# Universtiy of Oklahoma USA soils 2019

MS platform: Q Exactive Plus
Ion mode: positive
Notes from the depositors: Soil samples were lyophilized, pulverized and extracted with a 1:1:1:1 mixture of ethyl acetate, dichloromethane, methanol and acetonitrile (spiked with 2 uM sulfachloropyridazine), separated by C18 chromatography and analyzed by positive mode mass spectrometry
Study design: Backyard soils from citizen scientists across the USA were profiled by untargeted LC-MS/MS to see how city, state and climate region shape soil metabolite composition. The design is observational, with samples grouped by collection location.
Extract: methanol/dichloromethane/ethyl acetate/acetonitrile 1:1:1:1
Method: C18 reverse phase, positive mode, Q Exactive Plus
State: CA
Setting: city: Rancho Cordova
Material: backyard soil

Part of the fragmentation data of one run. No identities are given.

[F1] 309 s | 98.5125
56.9655/100

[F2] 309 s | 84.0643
56.0502/100, 64.0218/3

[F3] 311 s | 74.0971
56.0502/22, 57.0342/9, 57.0706/1, 74.0969/100

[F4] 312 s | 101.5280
56.9655/100, 59.0610/3, 70.0131/17, 79.0184/52, 88.0235/16

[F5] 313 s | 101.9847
56.9655/100, 70.0131/16, 79.0184/49, 88.0236/22

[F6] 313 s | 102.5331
56.9655/100, 70.0132/11, 79.0184/43, 88.0236/27

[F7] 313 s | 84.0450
56.0502/19, 84.0449/100

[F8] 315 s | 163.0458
56.9655/5, 80.9456/6, 84.9601/3, 105.0338/4, 116.9663/9, 122.0191/8, 138.0343/8, 139.9821/18, 140.0298/100, 163.0457/54

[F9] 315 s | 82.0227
56.9655/100, 58.3577/3, 58.5053/4, 61.7632/3, 63.4769/3, 67.5106/14, 70.5032/19, 76.5157/7, 79.0183/8

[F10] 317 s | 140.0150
56.9655/35, 57.9355/3, 64.0401/2, 71.0571/3, 71.0604/4, 74.0970/100, 114.0893/9, 116.9724/14

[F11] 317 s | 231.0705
56.9656/11, 71.8964/3, 84.9601/100, 102.9706/11, 124.0873/3, 152.9526/8, 161.9577/19, 166.9502/32, 170.9635/4, 175.9554/86, 184.9606/39, 189.9663/3, 198.9714/16, 212.9186/3

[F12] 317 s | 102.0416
56.9655/100, 70.0132/17, 79.0184/49, 88.0236/24

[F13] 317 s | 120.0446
92.0498/8, 102.0917/100, 103.0542/6, 120.0446/15

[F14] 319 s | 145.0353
60.9872/5, 62.9297/3, 78.9975/7, 84.9602/2, 97.0079/11, 104.0089/3, 121.9664/6, 122.0194/100, 140.0296/2, 145.0352/16

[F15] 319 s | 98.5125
56.9655/100

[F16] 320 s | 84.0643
56.0502/100, 68.0950/4

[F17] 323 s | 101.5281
56.9655/100, 59.0610/2, 70.0131/18, 79.0183/51, 88.0235/18

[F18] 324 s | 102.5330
56.9655/100, 70.0130/12, 79.0183/46, 88.0235/23

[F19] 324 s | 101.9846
56.9655/100, 70.0131/15, 79.0184/51, 88.0236/24

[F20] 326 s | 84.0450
56.0502/23, 84.0449/100

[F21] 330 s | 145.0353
60.9871/4, 62.9298/3, 78.9976/7, 97.0080/11, 104.0087/3, 121.9663/7, 122.0193/100, 145.0352/17

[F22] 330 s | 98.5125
56.9655/100

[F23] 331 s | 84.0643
56.0502/100, 60.0586/4, 63.0086/4, 79.9424/3

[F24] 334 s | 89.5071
61.0292/25, 70.0659/6, 72.0450/12, 72.0814/100

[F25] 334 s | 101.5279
56.9655/100, 59.0611/3, 70.0131/17, 79.0184/49, 88.0236/16

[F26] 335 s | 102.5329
56.9655/100, 70.0132/12, 79.0184/41, 88.0236/21

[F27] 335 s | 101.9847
56.9655/100, 70.0131/18, 79.0184/49, 88.0236/24

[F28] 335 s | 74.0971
50.0764/1, 56.0503/19, 57.0342/9, 57.0705/1, 74.0970/100

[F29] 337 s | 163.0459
69.9466/8, 80.9457/10, 84.9600/7, 105.0338/6, 116.9663/8, 122.0191/9, 138.0343/8, 139.9820/20, 140.0298/100, 163.0458/68

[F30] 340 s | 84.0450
56.0502/23, 84.0449/100

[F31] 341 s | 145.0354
60.9872/5, 62.9297/3, 78.9976/7, 97.0080/13, 104.0089/4, 121.9664/9, 122.0194/100, 145.0352/19

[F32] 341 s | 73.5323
55.0548/14, 56.0503/100, 57.0342/48, 70.8245/47

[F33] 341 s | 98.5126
56.9655/100, 57.0454/2, 70.0657/2

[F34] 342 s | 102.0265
56.9655/100, 70.0131/13, 79.0184/47, 88.0235/21

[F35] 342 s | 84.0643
56.0502/100

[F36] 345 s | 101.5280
56.9655/100, 59.0610/3, 70.0131/16, 79.0184/49, 88.0235/17

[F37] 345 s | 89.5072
61.0291/19, 72.0450/11, 72.0814/100, 73.0290/4

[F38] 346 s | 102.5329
56.9655/100, 70.0132/12, 79.0184/38, 88.0235/17

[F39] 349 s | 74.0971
56.0502/21, 57.0342/7, 57.0706/1, 74.0970/100

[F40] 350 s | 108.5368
56.0504/6, 56.9655/24, 67.0548/27, 77.0017/12, 86.0068/100, 95.0119/8, 105.9238/5

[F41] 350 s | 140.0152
56.9656/29, 57.9355/3, 74.0970/100, 114.0892/6, 116.9721/13, 126.9638/2, 129.9793/3

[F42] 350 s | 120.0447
102.0918/100, 120.0447/10

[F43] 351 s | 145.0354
60.9870/4, 62.9298/4, 78.9976/6, 84.9602/2, 97.0080/13, 104.0087/4, 121.9663/9, 122.0194/100, 145.0352/19

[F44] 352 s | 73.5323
56.0503/100, 57.0342/42, 70.8241/38

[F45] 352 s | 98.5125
56.9655/100

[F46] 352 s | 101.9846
56.9655/100, 70.0132/15, 79.0184/50, 88.0236/24

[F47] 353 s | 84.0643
56.0502/100, 72.0736/4

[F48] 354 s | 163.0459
80.9456/2, 84.9600/5, 105.0338/8, 116.9661/3, 122.0195/8, 138.0341/7, 139.9823/14, 140.0298/100, 163.0458/63

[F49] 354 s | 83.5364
53.9157/41, 54.0647/40, 56.0231/40, 56.0503/100, 73.0305/56

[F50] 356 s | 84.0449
56.0502/19, 84.0449/100

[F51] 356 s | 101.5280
56.9655/100, 59.0610/4, 70.0131/17, 79.0183/48, 88.0235/16

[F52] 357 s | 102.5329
56.9655/100, 70.0132/10, 79.0184/38, 88.0235/22

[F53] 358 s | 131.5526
60.9872/3, 69.0704/4, 78.9974/5, 80.9933/4, 86.0968/54, 97.0080/11, 99.0036/55, 104.0091/3, 120.0240/3, 122.0193/100

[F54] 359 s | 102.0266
56.9655/100, 70.0132/15, 79.0184/49, 88.0236/21

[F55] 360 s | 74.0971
56.0502/19, 57.0342/9, 71.5746/2, 74.0970/100

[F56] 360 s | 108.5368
56.9655/7, 67.0549/29, 81.0704/10, 86.0069/100

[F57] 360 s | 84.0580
56.0502/95, 65.0593/4, 84.0559/100

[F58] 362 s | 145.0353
60.9871/4, 62.9297/6, 78.9975/6, 97.0079/13, 104.0088/4, 120.0235/2, 121.9662/12, 122.0193/100, 140.0299/2, 145.0351/20

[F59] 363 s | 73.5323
56.0502/100, 57.0341/27, 70.1384/18

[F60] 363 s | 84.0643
56.0502/100, 71.8773/6, 71.8808/5
